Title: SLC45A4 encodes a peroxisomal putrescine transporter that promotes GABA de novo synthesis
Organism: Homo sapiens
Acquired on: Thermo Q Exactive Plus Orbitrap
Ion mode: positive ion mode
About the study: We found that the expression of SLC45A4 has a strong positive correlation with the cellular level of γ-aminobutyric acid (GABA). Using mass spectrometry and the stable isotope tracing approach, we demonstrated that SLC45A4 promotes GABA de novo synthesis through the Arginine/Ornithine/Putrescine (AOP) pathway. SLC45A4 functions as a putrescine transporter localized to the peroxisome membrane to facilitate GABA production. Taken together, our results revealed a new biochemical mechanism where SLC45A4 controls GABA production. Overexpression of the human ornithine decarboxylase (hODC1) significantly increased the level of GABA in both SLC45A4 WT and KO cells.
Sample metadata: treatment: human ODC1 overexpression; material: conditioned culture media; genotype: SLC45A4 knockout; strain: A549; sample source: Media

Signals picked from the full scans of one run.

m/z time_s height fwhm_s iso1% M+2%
680.480 71 1.7e6 7 43 12
504.324 71 1.4e6 6 29 5
356.280 71 1.1e6 7 21 -
555.908 71 6.9e5 1 - -
421.317 71 5.5e5 5 22 -
721.507 71 4.7e5 9 - -
398.242 71 4.6e5 6 - -
663.453 71 4.2e5 7 - -
437.194 72 2.6e5 6 28 -
532.385 73 4.7e6 5 32 6
415.211 73 4.2e5 7 - -
576.411 73 4.7e6 6 33 7
620.437 73 4.3e6 5 35 7
664.463 73 3.4e6 6 35 8
708.489 73 2.1e6 5 39 10
432.238 73 9.2e5 7 28 -
361.366 73 3.0e5 6 17 -
722.510 73 2.6e5 9 - -
752.515 74 1.2e6 5 41 11
360.363 74 1.1e6 6 - -
473.265 74 7.3e5 8 28 -
332.331 74 2.4e6 5 25 3
796.542 74 7.2e5 5 43 14
840.568 74 3.7e5 5 43 16
304.300 75 4.3e5 5 22 -
554.906 76 4.8e6 3 18 -
571.932 76 3.5e6 2 20 5
313.321 76 2.8e6 5 20 2
537.878 76 1.3e6 3 22 3
578.906 76 1.1e6 2 - -
552.910 76 8.8e5 3 - -
569.937 76 6.4e5 2 - -
288.290 76 4.6e5 8 22 -
597.912 76 3.2e5 3 20 -
535.883 76 2.8e5 2 - -
614.939 76 2.6e5 3 - -
650.396 80 3.4e5 6 - -
672.409 80 2.8e5 5 67 -
628.383 81 3.5e5 6 25 -
606.370 82 3.9e5 6 63 -
